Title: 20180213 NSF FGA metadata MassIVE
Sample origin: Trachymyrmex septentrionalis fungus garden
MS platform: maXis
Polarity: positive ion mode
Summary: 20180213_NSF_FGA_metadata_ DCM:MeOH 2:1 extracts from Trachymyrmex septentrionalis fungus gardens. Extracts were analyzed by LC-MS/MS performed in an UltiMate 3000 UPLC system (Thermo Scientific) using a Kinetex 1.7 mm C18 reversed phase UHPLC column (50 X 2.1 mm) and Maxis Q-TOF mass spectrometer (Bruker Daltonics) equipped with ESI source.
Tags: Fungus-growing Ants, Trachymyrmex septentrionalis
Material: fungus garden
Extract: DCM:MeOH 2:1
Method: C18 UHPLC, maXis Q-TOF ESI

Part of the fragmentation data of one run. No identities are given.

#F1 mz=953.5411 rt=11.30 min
{"mz": [675.239, 953.535, 643.211, 588.214, 587.221, 589.230, 676.249, 644.211, 588.260, 572.244, 643.284, 571.232, 585.209, 517.227, 677.244, 602.252, 436.163, 581.222, 657.206, 600.166, 607.340, 574.174],
 "intensity": [100, 67, 44, 22, 19, 17, 15, 14, 12, 8, 8, 8, 8, 7, 7, 7, 7, 6, 6, 6, 6, 6]}

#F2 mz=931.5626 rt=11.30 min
{"mz": [565.245, 653.267, 566.258, 654.249, 567.254, 315.123, 593.301, 636.277, 797.007, 871.533, 635.297, 566.308, 652.254, 567.325, 493.229, 846.499, 621.247, 419.007, 566.182, 568.239, 494.228, 844.537],
 "intensity": [100, 76, 47, 40, 22, 17, 16, 16, 16, 14, 14, 13, 12, 11, 11, 11, 10, 10, 10, 10, 9, 9]}

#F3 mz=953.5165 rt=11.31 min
{"mz": [675.248, 676.254, 643.221, 675.199, 587.242, 588.251, 677.256, 263.239, 572.235, 644.223, 447.360, 570.270, 515.181, 615.233, 375.090, 543.980, 588.187, 587.182, 239.073, 450.298, 327.009, 615.198],
 "intensity": [100, 94, 41, 39, 28, 26, 23, 19, 19, 19, 18, 17, 17, 16, 16, 15, 15, 15, 15, 15, 13, 13]}

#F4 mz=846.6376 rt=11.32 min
{"mz": [846.635, 604.459, 797.466, 605.500, 842.226, 736.532, 607.036, 786.060, 843.682, 165.002, 281.113, 579.419, 579.530, 803.046, 564.480, 281.091, 815.560, 227.089, 402.276, 564.197, 622.396, 776.647],
 "intensity": [100, 31, 20, 19, 18, 18, 17, 17, 17, 16, 16, 16, 14, 14, 13, 13, 13, 12, 12, 12, 12, 12]}

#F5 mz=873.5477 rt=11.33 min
{"mz": [595.239, 873.546, 535.229, 593.272, 594.262, 596.253, 536.230, 597.249, 313.925, 217.079, 433.308, 594.211, 295.057, 489.118, 470.335, 871.115, 372.193, 499.310, 610.482, 703.296, 490.189, 470.145],
 "intensity": [100, 79, 50, 31, 26, 25, 23, 21, 19, 18, 18, 16, 16, 15, 15, 15, 15, 15, 15, 15, 14, 13]}

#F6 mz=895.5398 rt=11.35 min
{"mz": [541.215, 542.241, 618.253, 617.256, 158.963, 726.626, 296.114, 352.988, 891.628, 252.961, 586.188, 461.344, 330.696, 617.201, 893.367, 589.425, 786.490, 593.307, 881.425, 811.701, 618.349, 893.258],
 "intensity": [100, 58, 34, 32, 19, 16, 14, 14, 13, 13, 12, 12, 11, 11, 11, 10, 10, 10, 10, 10, 9, 9]}

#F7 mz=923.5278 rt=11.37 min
{"mz": [645.250, 646.240, 646.162, 645.117, 251.009, 576.431, 613.188, 627.186, 529.278, 628.219, 647.236, 601.233, 556.287, 552.170, 765.035, 919.548, 192.007, 365.147, 602.267, 204.988, 583.240, 601.268],
 "intensity": [100, 36, 17, 15, 14, 14, 14, 13, 13, 11, 11, 11, 11, 10, 10, 10, 10, 10, 10, 9, 9, 9]}

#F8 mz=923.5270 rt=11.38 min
{"mz": [645.231, 569.220, 647.261, 646.193, 646.230, 646.280, 614.270, 163.002, 595.187, 645.361, 647.164, 921.657, 617.070, 615.206, 551.210, 763.920, 648.239, 315.151, 523.059, 263.119, 641.266, 163.114],
 "intensity": [100, 30, 23, 22, 19, 18, 15, 15, 15, 14, 14, 14, 13, 12, 12, 12, 12, 12, 12, 11, 11, 11]}

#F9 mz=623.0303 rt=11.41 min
{"mz": [623.033, 540.014, 558.019, 413.980, 477.999, 475.996, 393.959, 541.003, 289.942, 347.016, 520.997, 351.962, 456.008, 330.201, 331.972, 354.907, 214.981, 415.951, 621.418, 329.975, 416.947, 602.001],
 "intensity": [100, 62, 46, 29, 24, 21, 20, 20, 19, 11, 11, 10, 10, 9, 9, 9, 9, 9, 8, 8, 8, 8]}

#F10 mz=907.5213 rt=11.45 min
{"mz": [553.222, 554.220, 629.244, 630.234, 907.529, 555.222, 597.213],
 "intensity": [100, 49, 29, 14, 11, 5, 5]}

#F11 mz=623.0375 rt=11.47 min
{"mz": [539.998, 623.042, 558.015, 246.914, 477.998, 393.975, 206.973, 415.993, 475.978, 331.924, 169.958, 336.899, 620.380, 289.943, 457.979, 290.944, 354.018, 186.953, 397.151, 520.080, 207.984, 351.008],
 "intensity": [100, 65, 36, 32, 27, 27, 23, 21, 18, 16, 15, 15, 15, 14, 14, 14, 13, 13, 13, 13, 12, 12]}

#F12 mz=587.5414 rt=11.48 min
{"mz": [587.542, 442.323, 271.093, 321.170, 585.406, 354.224, 348.699, 235.135, 274.013, 421.198, 573.027, 565.957, 476.032, 352.399, 454.956, 579.547, 579.756, 541.726, 491.034],
 "intensity": [100, 3, 3, 2, 2, 2, 2, 2, 2, 2, 2, 1, 1, 1, 1, 1, 1, 1, 1]}

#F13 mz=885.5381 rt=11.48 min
{"mz": [607.234, 607.266, 547.231, 547.207, 547.268, 608.295, 608.227, 606.263, 534.249, 883.642, 548.273, 606.211, 606.301, 548.206, 191.022, 579.257, 355.118, 669.369, 715.310, 243.097, 825.596, 827.554],
 "intensity": [100, 86, 58, 53, 44, 42, 34, 22, 20, 18, 17, 17, 17, 14, 10, 10, 10, 10, 9, 9, 9, 9]}

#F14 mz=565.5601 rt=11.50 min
{"mz": [282.272, 310.307, 299.309, 281.294, 283.287, 309.319, 327.336, 311.314, 328.332, 333.172, 442.796, 284.275, 209.207, 449.356, 527.984, 415.166, 341.324, 281.266, 563.386, 370.145, 527.419, 565.567],
 "intensity": [100, 78, 53, 28, 27, 23, 20, 18, 13, 11, 11, 10, 9, 9, 8, 8, 8, 8, 7, 7, 6, 6]}

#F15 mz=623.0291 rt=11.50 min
{"mz": [540.014, 539.964, 455.952, 477.996, 478.025, 393.962, 373.985, 413.998, 557.973, 331.953, 476.997, 478.987, 456.987, 457.958, 287.942, 621.435, 394.969, 147.942, 553.241, 411.974, 475.975, 274.898],
 "intensity": [100, 64, 35, 31, 25, 24, 23, 22, 21, 21, 21, 20, 20, 19, 19, 18, 18, 15, 15, 15, 15, 15]}

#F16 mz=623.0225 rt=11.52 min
{"mz": [540.001, 477.979, 540.041, 557.996, 541.024, 415.954, 558.053, 351.961, 413.984, 455.989, 393.977, 479.017, 455.949, 475.996, 352.939, 331.952, 358.998, 559.008, 602.005, 417.991, 620.381, 309.943],
 "intensity": [100, 36, 33, 24, 21, 20, 19, 17, 17, 17, 17, 16, 15, 15, 14, 13, 13, 12, 12, 11, 11, 10]}

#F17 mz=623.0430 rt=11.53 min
{"mz": [623.037, 539.991, 477.979, 475.989, 456.007, 329.965, 97.099, 263.969, 413.969, 455.966, 351.963, 393.984, 268.920, 289.960, 405.111, 395.940, 457.955, 351.901, 416.001, 558.029, 115.962, 435.986],
 "intensity": [100, 69, 54, 29, 26, 21, 20, 17, 16, 16, 15, 15, 15, 15, 15, 14, 14, 14, 14, 14, 13, 13]}

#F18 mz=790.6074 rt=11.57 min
{"mz": [722.625, 723.622, 420.258, 724.638, 420.287, 173.091, 233.020, 665.584, 714.451, 439.117, 654.996, 340.288, 646.102, 750.951, 788.611, 451.011, 657.431, 320.032, 446.240, 658.560, 721.590, 729.597],
 "intensity": [100, 31, 26, 24, 15, 14, 14, 13, 13, 12, 12, 11, 10, 10, 10, 10, 10, 9, 9, 8, 8, 8]}

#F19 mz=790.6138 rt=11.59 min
{"mz": [722.615, 723.619, 788.138, 399.353, 369.146, 147.063, 724.624, 615.218, 723.454, 446.238, 490.999, 722.736, 420.284, 682.355, 315.166, 725.781, 403.266, 724.465, 421.193, 716.126, 517.316, 787.595],
 "intensity": [100, 32, 13, 11, 11, 10, 10, 10, 10, 9, 8, 8, 8, 8, 7, 7, 7, 7, 7, 7, 7, 7]}

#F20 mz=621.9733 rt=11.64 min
{"mz": [540.029, 539.971, 558.020, 413.962, 557.973, 331.965, 478.004, 476.036, 456.015, 475.964, 457.971, 285.977, 393.994, 333.955, 541.024, 455.987, 351.955, 415.948, 478.979, 620.395, 191.976, 272.958],
 "intensity": [100, 61, 30, 29, 28, 27, 27, 24, 19, 19, 18, 18, 17, 17, 15, 14, 14, 14, 14, 13, 13, 13]}

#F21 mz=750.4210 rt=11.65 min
{"mz": [709.398, 710.391, 711.388, 712.385, 709.276, 229.077, 748.752, 615.493, 210.064, 710.336, 682.228, 659.274, 710.272, 617.507, 669.497, 707.490, 714.368, 747.608, 746.515, 354.238, 546.994, 660.246],
 "intensity": [100, 50, 48, 25, 17, 13, 12, 12, 10, 10, 10, 10, 9, 9, 9, 9, 9, 9, 8, 8, 8, 8]}

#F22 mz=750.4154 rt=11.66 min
{"mz": [709.375, 711.372, 710.364, 712.380, 615.491, 709.272, 748.839, 386.981, 616.525, 532.977, 697.317, 199.148, 417.229, 426.315, 511.156, 714.536, 667.559, 748.652, 329.153, 748.564, 200.977, 703.379],
 "intensity": [100, 71, 49, 24, 12, 11, 8, 7, 7, 7, 7, 7, 7, 7, 7, 7, 6, 6, 6, 6, 6, 6]}

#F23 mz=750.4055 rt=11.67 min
{"mz": [709.394, 711.393, 710.395, 709.297, 712.402, 709.214, 711.320, 712.316, 693.365, 477.177, 615.497, 711.241, 354.138, 712.241, 251.022, 653.267, 710.291, 710.213, 653.230, 544.304, 544.948, 713.401],
 "intensity": [100, 69, 43, 43, 27, 20, 16, 16, 10, 10, 10, 9, 8, 8, 8, 7, 7, 7, 7, 6, 6, 6]}

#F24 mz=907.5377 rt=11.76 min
{"mz": [553.181, 629.252, 629.191, 553.256, 630.288, 554.207, 629.300, 630.171, 554.161, 554.272, 115.969, 348.978, 630.231, 629.055, 605.320, 555.221, 158.969, 129.977, 553.394, 603.296, 837.209, 904.561],
 "intensity": [100, 85, 65, 60, 32, 31, 28, 26, 26, 24, 22, 21, 21, 20, 20, 19, 19, 17, 17, 16, 16, 15]}

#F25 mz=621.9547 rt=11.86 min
{"mz": [621.952, 539.997, 477.943, 455.903, 557.949, 477.998, 393.971, 415.958, 415.903, 351.937, 619.300, 475.981, 539.897, 456.029, 186.962, 495.897, 394.936, 552.969, 541.007, 227.946, 270.884, 411.995],
 "intensity": [100, 21, 17, 16, 13, 11, 10, 10, 9, 9, 9, 8, 8, 8, 8, 7, 7, 7, 6, 6, 6, 6]}

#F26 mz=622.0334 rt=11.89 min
{"mz": [540.007, 415.969, 475.993, 413.994, 455.976, 619.452, 540.090, 349.986, 476.033, 126.001, 330.001, 478.021, 289.939, 243.945, 572.883, 395.951, 133.989, 558.067, 393.953, 203.982, 541.216, 335.012],
 "intensity": [100, 51, 39, 36, 34, 32, 32, 32, 31, 29, 29, 29, 28, 28, 26, 26, 24, 23, 23, 23, 23, 21]}

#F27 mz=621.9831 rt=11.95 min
{"mz": [621.983, 539.970, 540.008, 619.323, 557.981, 477.986, 620.307, 540.085, 475.939, 475.961, 413.932, 144.005, 222.108, 305.261, 455.963, 479.004, 557.841, 456.016, 119.954, 619.433, 267.943, 477.937],
 "intensity": [100, 12, 6, 6, 6, 6, 4, 4, 4, 4, 4, 4, 4, 3, 3, 3, 3, 3, 3, 3, 3, 3]}

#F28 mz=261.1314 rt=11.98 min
{"mz": [184.105, 175.081, 204.854, 133.992, 220.161, 230.861, 124.071, 164.100, 201.049],
 "intensity": [100, 88, 80, 72, 59, 59, 41, 41, 31]}

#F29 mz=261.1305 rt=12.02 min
{"mz": [261.130, 106.058, 120.079, 218.098, 201.140, 137.087, 139.097],
 "intensity": [100, 10, 10, 7, 6, 5, 5]}

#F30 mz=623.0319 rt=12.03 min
{"mz": [539.999, 478.001, 541.017, 478.996, 413.980, 415.980, 456.004, 475.986, 123.067, 395.174, 558.981, 191.014, 490.237, 435.938, 257.246, 289.940, 477.941, 478.970, 125.986, 156.985, 331.986, 544.914],
 "intensity": [100, 48, 48, 39, 39, 37, 37, 34, 32, 31, 31, 30, 29, 28, 27, 25, 25, 24, 23, 23, 23, 21]}

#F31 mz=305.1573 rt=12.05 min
{"mz": [305.158, 245.160, 117.959, 261.088, 237.108, 126.969, 263.133, 288.204],
 "intensity": [100, 13, 9, 9, 7, 7, 5, 5]}

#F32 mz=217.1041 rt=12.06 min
{"mz": [160.092, 164.091, 175.148, 134.077, 143.039, 150.099, 124.080, 189.127, 145.088, 159.089],
 "intensity": [100, 91, 82, 81, 78, 74, 71, 68, 61, 50]}

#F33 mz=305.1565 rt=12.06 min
{"mz": [305.155, 290.129, 277.164],
 "intensity": [100, 11, 5]}

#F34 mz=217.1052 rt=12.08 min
{"mz": [119.053, 177.111, 177.132, 174.104, 202.118, 98.958],
 "intensity": [100, 88, 86, 81, 70, 34]}

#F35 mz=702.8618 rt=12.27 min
{"mz": [226.949, 158.968, 294.938, 227.961, 509.367, 162.074, 362.897, 173.092, 675.360, 658.457, 217.947, 700.854, 644.019, 291.901, 438.713, 199.917, 273.902, 362.934, 218.922, 361.847, 605.513, 613.685],
 "intensity": [100, 52, 20, 14, 14, 14, 13, 12, 11, 10, 10, 10, 9, 9, 9, 8, 8, 8, 7, 7, 7, 7]}

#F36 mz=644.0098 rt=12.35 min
{"mz": [644.005, 283.694, 566.604, 209.079, 383.764, 489.229, 193.940, 117.952, 266.958, 388.837, 443.681, 451.728, 543.425, 456.763, 214.976, 518.854, 230.864, 252.917, 458.817, 361.143, 531.043, 487.127],
 "intensity": [100, 16, 16, 14, 13, 13, 13, 12, 12, 12, 12, 12, 11, 11, 10, 10, 9, 9, 9, 9, 9, 8]}

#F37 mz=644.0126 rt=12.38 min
{"mz": [644.012, 377.180, 109.104, 490.818, 536.654, 495.096, 331.730, 127.084, 299.045, 478.699, 422.445, 294.748, 252.858, 421.776, 250.864, 289.902, 285.823, 166.929, 163.970, 219.935, 438.974, 514.822],
 "intensity": [100, 17, 13, 13, 13, 12, 11, 11, 10, 10, 9, 9, 9, 9, 9, 9, 8, 7, 7, 7, 7, 7]}

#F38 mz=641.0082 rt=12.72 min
{"mz": [602.013, 602.066, 603.018, 352.013, 622.027, 465.299, 260.870, 299.027, 518.045, 435.770, 455.115, 484.442, 457.988, 347.384, 530.730, 240.901, 561.951, 573.328, 581.884, 576.911, 469.700, 560.669],
 "intensity": [100, 53, 46, 45, 45, 39, 36, 36, 34, 34, 33, 32, 31, 27, 27, 27, 27, 25, 24, 23, 23, 23]}

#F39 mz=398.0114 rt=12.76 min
{"mz": [115.958, 133.965, 298.961, 308.966, 317.970, 326.991, 358.988, 328.972, 113.964, 277.961, 309.952, 357.987, 295.981, 337.990, 307.967, 316.976, 347.978, 327.984, 308.999, 393.946, 134.965, 285.960],
 "intensity": [100, 32, 17, 17, 17, 16, 14, 13, 13, 13, 13, 11, 11, 10, 9, 9, 9, 9, 8, 8, 8, 7]}

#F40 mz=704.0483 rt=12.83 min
{"mz": [644.006, 622.006, 645.014, 552.562, 394.819, 660.077, 567.670, 215.753, 578.653, 318.927, 380.781, 382.949, 450.669, 590.761, 526.682, 621.580, 361.017, 374.832, 585.262, 627.440, 602.040, 685.961],
 "intensity": [100, 19, 16, 14, 14, 13, 13, 11, 10, 10, 10, 9, 9, 9, 9, 9, 9, 9, 8, 8, 8, 7]}

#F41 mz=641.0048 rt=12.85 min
{"mz": [602.036, 523.933, 641.005, 562.038, 602.976, 123.992, 468.762, 538.012, 539.994, 582.014, 577.950, 580.917, 603.070, 550.155, 332.016, 519.998, 540.969, 610.825, 462.137, 603.018, 535.691, 532.139],
 "intensity": [100, 22, 16, 14, 14, 14, 13, 12, 11, 11, 11, 10, 10, 10, 8, 8, 7, 7, 7, 7, 6, 6]}

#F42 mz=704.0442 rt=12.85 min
{"mz": [644.010, 582.022, 159.958, 645.002, 291.908, 194.937, 547.890, 586.683, 670.990, 657.974, 371.951, 622.051, 645.051, 521.856, 587.073, 358.777, 695.940, 400.069, 685.897, 602.031, 477.729, 411.919],
 "intensity": [100, 18, 15, 15, 13, 12, 12, 11, 11, 11, 10, 10, 10, 9, 9, 9, 9, 9, 9, 9, 8, 8]}

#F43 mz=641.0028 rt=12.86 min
{"mz": [602.032, 582.024, 302.829, 351.933, 305.894, 575.734, 438.741, 298.999, 531.747, 346.345, 582.068, 479.779, 603.016, 267.945, 434.933, 504.723, 603.585, 582.762, 449.747, 521.000, 637.971, 583.033],
 "intensity": [100, 41, 28, 23, 23, 23, 21, 21, 20, 17, 17, 16, 16, 15, 15, 14, 13, 13, 12, 12, 11, 9]}

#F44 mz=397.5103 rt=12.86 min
{"mz": [115.961, 133.973, 277.971, 308.975, 298.979, 307.968, 373.968, 305.839, 157.972, 271.925, 331.957, 348.987, 131.977, 295.984, 309.956, 360.002, 113.965, 146.998, 157.996, 203.962, 376.243, 176.971],
 "intensity": [100, 64, 36, 31, 22, 21, 21, 21, 20, 20, 19, 19, 19, 18, 17, 16, 16, 16, 15, 15, 15, 15]}

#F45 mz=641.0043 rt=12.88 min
{"mz": [602.027, 455.154, 603.023, 288.957, 341.240, 226.897, 404.756, 528.744, 482.726, 561.993, 449.694, 604.041, 622.000, 593.654, 132.975, 327.278, 540.008, 582.211, 584.580, 310.849, 583.029, 622.031],
 "intensity": [100, 23, 22, 19, 16, 15, 15, 15, 15, 14, 13, 13, 12, 12, 12, 12, 12, 11, 11, 11, 11, 11]}

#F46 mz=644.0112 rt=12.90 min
{"mz": [644.017, 602.005, 603.029, 581.983, 501.049, 640.992, 300.959, 558.035, 639.975, 640.955, 618.001, 395.988, 534.227, 480.820, 339.836, 414.979, 416.969, 596.501, 418.170, 517.947, 466.734, 289.973],
 "intensity": [100, 34, 20, 15, 12, 12, 12, 11, 10, 8, 8, 8, 8, 8, 8, 7, 7, 7, 7, 7, 7, 7]}

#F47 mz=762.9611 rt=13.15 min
{"mz": [677.977, 721.949, 721.874, 540.016, 678.981, 695.901, 601.968, 696.000, 602.019, 677.919, 739.975, 685.979, 603.012, 407.916, 540.936, 274.940, 335.025, 539.324, 645.776, 477.962, 719.982, 413.973],
 "intensity": [100, 47, 41, 39, 38, 37, 32, 28, 25, 24, 24, 19, 16, 16, 15, 15, 14, 14, 14, 14, 14, 13]}

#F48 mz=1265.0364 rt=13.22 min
{"mz": [644.016, 228.881, 220.928, 622.018, 795.232, 1061.800, 1085.570, 646.025, 501.106, 553.688, 583.075, 621.984, 645.028, 972.500, 1026.500, 1147.341, 1167.127, 1155.729, 1137.352, 1245.635, 1163.583, 228.916],
 "intensity": [100, 24, 15, 13, 13, 11, 10, 10, 9, 9, 9, 9, 9, 8, 8, 8, 7, 7, 7, 6, 6, 5]}

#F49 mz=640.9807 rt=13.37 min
{"mz": [602.021, 602.069, 602.158, 603.044, 518.014, 582.072, 581.948, 601.879, 633.512, 107.990, 549.212, 478.010, 453.957, 540.054, 282.891, 573.809, 514.321, 582.154, 518.093, 640.987, 582.013, 439.839],
 "intensity": [100, 96, 54, 35, 35, 34, 31, 30, 27, 27, 21, 20, 19, 18, 18, 18, 17, 17, 16, 15, 14, 14]}

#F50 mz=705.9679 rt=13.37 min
{"mz": [644.010, 645.045, 644.119, 643.905, 602.019, 545.730, 622.024, 644.167, 685.965, 667.752, 601.951, 600.840, 552.717, 686.053, 646.232, 644.973, 566.732, 583.853, 544.648, 540.732, 603.008, 622.105],
 "intensity": [100, 34, 22, 21, 19, 19, 18, 14, 14, 14, 11, 9, 9, 9, 8, 8, 7, 7, 7, 7, 6, 6]}

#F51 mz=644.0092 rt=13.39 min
{"mz": [644.008, 602.028, 602.128, 637.927, 518.025, 639.954, 420.692, 601.908, 601.941, 599.980, 622.023, 456.982, 541.901, 518.076, 309.944, 641.016, 602.891, 521.983, 602.171, 557.986, 540.960, 604.019],
 "intensity": [100, 30, 23, 16, 14, 14, 13, 13, 12, 12, 12, 10, 10, 10, 9, 9, 9, 9, 9, 8, 7, 7]}

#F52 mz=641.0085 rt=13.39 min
{"mz": [602.010, 603.030, 583.031, 519.939, 581.969, 335.035, 580.799, 539.986, 330.965, 524.791, 388.763, 455.983, 438.003, 332.954, 599.973, 582.010, 329.001, 611.154, 542.906],
 "intensity": [100, 48, 33, 27, 26, 24, 19, 18, 17, 17, 17, 17, 15, 14, 14, 11, 10, 9, 9]}

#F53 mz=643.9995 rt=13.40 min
{"mz": [644.008, 602.018, 604.027, 289.903, 640.996, 375.956, 517.992, 499.997, 639.987, 557.936, 568.087, 603.016, 373.969, 502.004, 495.702, 619.952, 452.744, 554.830, 499.033, 435.946, 429.780, 208.996],
 "intensity": [100, 66, 14, 13, 12, 11, 11, 11, 11, 10, 10, 10, 10, 10, 8, 8, 8, 8, 8, 8, 7, 7]}

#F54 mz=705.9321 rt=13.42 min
{"mz": [643.957, 643.999, 644.061, 646.124, 643.914, 432.845, 644.930, 644.157, 685.989, 581.983, 521.827, 645.012, 326.785, 582.021, 626.255, 645.997, 622.093, 601.978, 645.122, 541.628, 548.077, 565.674],
 "intensity": [100, 72, 44, 26, 24, 17, 16, 16, 15, 15, 14, 14, 12, 12, 12, 11, 11, 10, 10, 10, 9, 9]}

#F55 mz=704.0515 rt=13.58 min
{"mz": [643.997, 644.098, 602.116, 602.080, 582.033, 601.903, 224.962, 658.065, 643.893, 498.057, 469.461, 357.197, 602.189, 481.029, 593.250, 621.843, 546.219, 602.019, 511.910, 518.084, 644.946, 517.965],
 "intensity": [100, 26, 23, 22, 21, 18, 16, 15, 15, 12, 12, 12, 11, 11, 10, 10, 10, 9, 9, 9, 9, 9]}

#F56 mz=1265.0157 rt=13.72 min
{"mz": [644.018, 896.360, 911.872, 638.375, 756.623, 412.846, 622.051, 607.617, 786.284, 909.367, 531.932, 546.677, 645.035, 609.008, 994.499, 1040.533, 644.974, 1200.350],
 "intensity": [100, 13, 13, 13, 12, 12, 11, 10, 9, 9, 9, 8, 7, 7, 7, 5, 5, 5]}

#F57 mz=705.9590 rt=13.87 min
{"mz": [643.972, 705.958, 644.955, 645.028, 644.095, 601.991, 621.957, 685.900, 678.069, 685.954, 327.072, 622.033, 602.981, 660.930, 603.112, 646.061, 686.047, 622.075, 660.118, 464.806, 680.908, 602.136],
 "intensity": [100, 66, 39, 38, 20, 19, 16, 15, 11, 11, 10, 10, 10, 9, 9, 9, 9, 8, 8, 8, 8, 8]}

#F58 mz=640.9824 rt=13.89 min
{"mz": [602.019, 539.996, 270.960, 426.851, 602.877, 585.097, 340.819, 601.897, 621.845, 290.014, 572.105, 280.967, 621.713, 455.923, 540.964, 363.832, 640.978, 600.452, 619.939, 602.995, 603.900, 637.918],
 "intensity": [100, 25, 23, 23, 21, 20, 19, 18, 17, 17, 16, 16, 16, 15, 13, 13, 13, 13, 13, 13, 13, 12]}

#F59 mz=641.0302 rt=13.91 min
{"mz": [601.970, 602.045, 603.006, 604.138, 373.004, 348.977, 540.024, 258.926, 582.068, 622.982, 312.974, 311.978, 538.030, 535.763, 262.790, 601.919, 637.997, 602.952, 626.792, 531.811, 603.138, 333.916],
 "intensity": [100, 49, 27, 19, 17, 16, 14, 13, 13, 13, 13, 12, 12, 11, 11, 10, 10, 10, 10, 9, 8, 8]}

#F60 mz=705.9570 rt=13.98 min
{"mz": [644.027, 643.969, 644.119, 601.989, 644.989, 645.051, 540.053, 581.982, 507.793, 644.933, 169.988, 622.050, 604.584, 660.043, 604.060, 601.003, 686.945, 602.041, 637.419, 472.264, 660.131, 637.630],
 "intensity": [100, 38, 19, 15, 15, 14, 13, 12, 11, 11, 11, 11, 10, 10, 9, 8, 8, 8, 7, 7, 7, 6]}
